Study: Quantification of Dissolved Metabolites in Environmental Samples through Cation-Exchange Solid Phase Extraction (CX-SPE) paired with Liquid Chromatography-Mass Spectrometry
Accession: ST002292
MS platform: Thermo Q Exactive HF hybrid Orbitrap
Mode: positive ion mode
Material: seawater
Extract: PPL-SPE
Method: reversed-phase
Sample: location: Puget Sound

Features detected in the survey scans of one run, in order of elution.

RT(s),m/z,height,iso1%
116,282.191,4.1e5,-
116,329.123,7.5e4,-
116,398.145,7.3e4,-
116,272.149,6.9e4,-
116,258.134,6.6e4,-
116,154.050,6.5e4,-
117,253.165,1.9e5,-
117,142.052,7.1e4,-
117,368.134,6.6e4,-
117,270.191,2.9e5,-
117,320.171,1.9e5,-
117,202.108,2.9e5,-
117,230.139,2.2e5,-
117,298.223,2.2e5,-
117,275.147,2.0e5,-
117,225.112,7.4e4,-
117,278.124,7.1e4,-
117,196.097,6.5e4,-
118,316.223,8.8e4,-
118,211.095,7.0e4,-
118,334.186,1.8e5,-
119,284.171,9.7e4,-
119,144.081,1.1e5,-
119,152.107,7.2e4,-
119,227.175,4.4e5,12
120,252.055,1.4e5,-
120,156.049,6.8e4,-
120,147.044,2.0e5,-
120,135.536,1.0e5,-
120,119.049,8.8e4,-
120,263.139,6.4e4,-
121,232.118,2.5e5,-
121,274.165,2.4e5,-
121,246.134,1.4e5,-
121,95.086,5.0e5,-
121,158.118,2.5e5,-
121,246.008,7.4e4,-
121,133.065,7.0e4,-
121,159.102,6.5e4,-
122,154.060,1.6e5,-
122,153.026,1.1e5,-
122,203.176,8.3e4,-
122,179.070,8.3e4,-
122,180.101,7.5e4,-
122,121.029,6.8e4,-
122,152.095,1.6e5,-
122,144.021,1.1e5,-
122,165.568,1.1e5,-
122,164.534,9.5e4,-
122,145.055,7.7e4,-
122,294.081,7.7e4,-
122,170.105,2.1e5,-
122,167.034,1.8e5,-
122,155.529,8.5e4,-
123,191.084,3.2e5,-
123,227.092,2.2e5,-
123,127.039,1.6e5,-
123,139.092,9.4e4,-
123,190.078,9.8e4,-
123,166.086,9.0e4,-
123,216.159,6.4e4,-
123,220.155,1.1e5,-
124,187.097,2.5e5,-
124,101.060,1.8e5,-
124,276.181,1.3e5,-
124,248.186,9.9e4,-
124,142.544,9.1e4,-
124,223.097,1.1e5,-
124,348.202,8.7e4,-
125,142.052,7.6e4,-
125,304.212,6.4e4,-
125,216.096,2.6e5,-
125,152.071,3.7e5,-
125,129.536,1.7e5,-
125,213.076,1.1e5,-
125,318.155,9.0e4,-
126,239.089,2.3e5,-
126,161.081,1.6e5,-
126,178.108,6.4e4,-
126,143.070,4.0e5,-
126,240.055,3.0e5,-
126,141.044,2.8e5,-
126,306.155,2.0e5,-
126,256.027,1.2e5,-
126,217.039,9.6e4,-
126,346.186,8.5e4,-
126,161.557,6.9e4,-
126,334.150,6.8e4,-
126,201.112,1.1e5,-
126,138.541,9.1e4,-
126,167.070,2.7e5,-
126,334.186,2.5e5,-
126,183.063,2.1e5,-
126,203.092,1.1e5,-
126,249.124,9.6e4,-
126,150.541,6.7e4,-
127,225.073,2.2e5,-
127,365.158,1.3e5,-
127,253.191,1.3e5,-
127,241.144,1.2e5,-
127,186.113,1.0e5,-
127,223.133,9.4e4,-
127,185.081,2.6e5,-
127,288.144,1.0e5,-
127,154.086,7.1e4,-
128,199.097,2.5e5,-
128,136.076,1.3e5,-
128,245.186,8.1e4,-
128,197.081,2.3e5,-
128,232.118,1.6e5,-
128,248.149,2.2e5,-
128,316.176,1.3e5,-
128,237.073,1.1e5,-
128,228.160,9.2e4,-
128,150.128,7.8e4,-
129,220.118,3.5e5,-
129,216.123,1.2e5,-
129,244.155,1.4e5,-
129,159.065,1.1e5,-
129,223.097,1.0e5,-
129,260.186,9.9e4,-
129,311.113,7.1e4,-
129,271.118,6.8e4,-
130,290.160,1.6e5,-
130,262.129,1.6e5,-
130,229.073,9.3e4,-
130,330.155,8.8e4,-
130,386.239,4.2e5,16
130,199.097,2.3e5,-
130,302.196,9.8e4,-
130,154.051,7.2e4,-
130,341.181,3.3e5,14
131,363.163,3.3e5,14
131,203.139,1.2e5,-
131,268.176,8.2e4,-
131,273.131,6.5e4,-
132,290.196,1.6e5,-
132,185.559,6.6e4,-
132,245.096,7.1e4,-
132,120.045,1.4e5,-
132,265.155,7.8e4,-
132,138.055,7.2e4,-
133,123.117,1.1e5,-
133,272.233,1.5e5,-
133,184.097,6.9e4,-
133,265.118,8.0e4,-
134,249.158,1.6e5,-
134,182.081,7.5e4,-
134,171.065,6.7e4,-
135,231.087,7.5e4,-
135,276.144,2.1e5,-
135,248.113,1.4e5,-
135,346.223,1.0e5,-
136,372.187,2.7e5,-
136,225.087,1.3e5,-
136,110.060,9.6e4,-
136,274.165,3.0e5,-
136,211.097,1.0e5,-
136,320.207,1.3e5,-
137,276.181,1.4e5,-
137,195.102,8.7e4,-
137,209.081,6.8e4,-
137,242.139,1.1e5,-
137,156.102,1.0e5,-
137,200.973,9.0e4,-
138,174.113,1.1e5,-
138,112.076,6.8e4,-
138,154.159,3.8e5,11
138,110.522,9.2e4,-
138,185.081,2.8e5,-
138,230.139,1.8e5,-
138,208.133,6.9e4,-
139,258.134,7.5e4,-
139,110.522,8.3e4,-
140,218.139,1.2e5,-
140,269.102,8.1e4,-
140,205.107,6.8e4,-
140,290.196,1.9e5,-
141,211.097,8.5e4,-
141,99.014,8.4e4,-
141,133.029,6.5e4,-
141,302.160,2.1e5,-
142,274.129,1.4e5,-
142,179.087,8.0e4,-
142,151.092,2.5e5,15
142,197.097,2.0e5,-
142,110.522,1.1e5,-
143,241.068,7.0e4,-
143,218.175,1.2e5,-
143,173.117,7.3e4,-
143,102.533,6.8e4,-
143,159.065,1.1e5,-
143,236.113,9.3e4,-
143,190.107,7.0e4,-
144,295.165,1.0e5,-
144,300.144,6.8e4,-
144,124.076,1.1e5,-
145,195.102,7.6e4,-
146,229.107,1.0e5,-
146,265.155,2.0e5,19
148,217.107,1.9e5,-
148,334.186,1.8e5,-
148,280.176,1.7e5,-
148,115.076,1.6e5,-
148,234.134,1.3e5,-
148,173.081,1.1e5,-
148,110.522,9.0e4,-
149,257.099,1.2e5,-
149,296.171,2.3e5,-
150,216.159,1.7e5,-
150,188.128,1.3e5,-
150,109.102,4.8e5,11
151,193.086,6.7e4,-
151,246.134,1.6e5,-
151,272.149,1.3e5,-
151,353.124,8.1e4,-
152,164.107,2.0e5,-
152,309.131,1.0e5,-
152,244.118,7.5e4,-
152,287.149,8.0e4,-
153,290.196,1.6e5,-
153,249.124,1.1e5,-
153,346.223,1.0e5,-
153,125.060,2.7e5,-
153,283.118,7.2e4,-
154,192.115,2.9e5,-
155,295.165,1.1e5,-
155,181.122,9.9e4,-
155,262.202,9.5e4,-
155,97.515,6.8e4,-
155,167.056,1.9e5,-
155,326.218,9.3e4,-
155,225.087,5.0e5,11
155,149.045,1.3e5,-
156,314.218,2.3e5,20
156,298.186,2.0e5,-
156,319.173,1.2e5,-
156,190.072,8.9e4,-
156,303.142,1.3e5,-
156,342.249,7.3e4,-
156,281.160,7.0e4,-
156,260.186,6.5e4,-
156,216.123,2.7e5,14
156,181.086,2.7e5,-
156,244.155,2.4e5,17
157,199.097,2.1e5,-
157,110.522,1.0e5,-
157,126.092,8.2e4,-
158,216.096,2.8e5,-
158,278.160,1.4e5,-
158,184.540,9.6e4,-
158,133.065,7.0e4,-
158,277.098,6.7e4,-
158,154.052,9.4e4,-
158,99.014,7.5e4,-
159,266.070,7.5e4,-
159,328.197,6.4e4,-
159,209.079,4.4e5,-
159,306.191,2.4e5,-
159,162.007,1.2e5,-
159,129.091,1.2e5,-
159,139.112,1.3e5,-
159,320.207,1.1e5,-
160,292.139,3.5e5,-
160,123.117,1.5e5,-
160,195.102,1.1e5,-
160,248.149,1.0e5,-
160,320.171,4.6e5,13
160,250.051,7.6e4,-
160,275.113,6.9e4,-
160,276.181,2.0e5,-
160,120.981,1.4e5,-
161,302.196,1.3e5,-
161,127.112,7.7e4,-
162,171.065,1.6e5,-
162,291.134,6.4e4,-
162,276.144,2.2e5,-
163,248.113,1.1e5,-
163,305.179,8.1e4,-
163,184.097,6.7e4,-
164,309.131,1.8e5,-
164,249.124,1.1e5,-
164,304.176,4.0e5,-
164,287.149,1.6e5,-
164,184.133,7.6e4,-
165,109.065,2.5e5,-
165,110.522,8.9e4,-
167,165.091,1.3e5,-
167,409.184,1.0e5,-
167,222.149,7.8e4,-
167,214.143,7.2e4,-
167,295.165,6.7e4,-
167,186.113,6.5e4,-
168,371.228,4.8e5,23
168,274.165,3.3e5,13
168,211.097,1.0e5,-
168,158.097,1.3e5,-
168,313.128,7.5e4,-
168,272.186,6.7e4,-
169,279.134,8.9e4,-
169,145.000,6.7e4,-
170,97.065,1.7e5,-
170,113.097,1.0e5,-
170,177.091,7.2e4,-
170,179.037,1.2e5,-
170,126.990,1.1e5,-
171,276.145,4.6e5,11
171,173.117,1.7e5,-
171,231.087,1.3e5,-
171,110.522,1.0e5,-
171,248.113,2.5e5,-
171,258.170,2.1e5,-
171,273.127,1.4e5,-
171,218.175,1.3e5,-
171,190.144,1.2e5,-
172,169.122,1.3e5,-
172,99.014,7.2e4,-
172,195.102,9.5e4,-
172,302.197,2.2e5,-
173,213.112,2.0e5,-
173,147.044,8.6e4,-
173,166.568,7.2e4,-
173,156.049,6.4e4,-
173,113.060,5.0e5,-
173,430.265,1.8e5,20
173,385.207,1.7e5,-
173,155.060,1.2e5,-
173,255.054,1.1e5,-
173,198.044,1.0e5,-
173,167.963,7.2e4,-
173,107.086,2.9e5,-
173,243.123,2.1e5,-
173,221.060,1.5e5,-
173,148.039,9.9e4,-
173,185.117,9.3e4,-
173,296.081,8.0e4,-
174,125.096,4.5e5,10
174,216.096,2.9e5,-
174,101.060,1.7e5,-
174,146.055,1.4e5,-
174,407.189,1.4e5,-
174,225.112,8.6e4,-
174,180.033,6.8e4,-
174,288.181,2.6e5,-
174,194.087,7.8e4,-
175,332.207,4.5e5,-
175,295.115,2.5e5,14
175,273.134,1.6e5,-
175,309.132,8.0e4,-
175,265.105,8.9e4,-
175,154.052,7.0e4,-
175,126.092,6.9e4,-
176,128.107,2.4e5,-
176,110.522,8.8e4,-
176,135.081,2.1e5,-
177,101.097,6.5e4,-
177,130.562,1.1e5,-
177,247.086,8.9e4,-
177,304.212,6.5e4,-
178,248.150,1.1e5,-
178,143.107,1.6e5,-
178,142.070,1.1e5,-
178,246.170,3.2e5,14
178,140.055,3.2e5,-
178,238.075,1.9e5,-
178,128.547,1.8e5,-
178,137.552,9.4e4,-
179,204.160,3.1e5,-
179,223.094,2.1e5,-
179,316.053,9.8e4,-
179,139.982,8.2e4,-
179,230.175,7.8e4,-
179,243.054,7.5e4,-
179,177.552,6.8e4,-
180,110.522,9.5e4,-
180,241.144,7.1e4,-
180,416.213,1.2e5,-
180,173.081,1.1e5,-
180,197.097,1.1e5,-
181,151.091,1.1e5,-
181,199.097,3.1e5,12
181,216.123,2.3e5,-
181,244.155,4.0e5,14
182,151.092,1.8e5,-
182,334.186,1.2e5,-
182,110.522,8.7e4,-
182,184.097,1.4e5,-
182,197.097,2.1e5,-
182,221.079,1.0e5,-
182,137.133,6.8e4,-
183,218.073,8.1e4,-
183,274.122,1.3e5,-
183,292.139,8.1e4,-
183,260.186,8.0e4,-
183,255.011,2.1e5,-
183,306.155,7.3e4,-
183,147.102,6.6e4,-
183,298.042,6.4e4,-
183,227.128,1.1e5,-
183,346.223,7.5e4,-
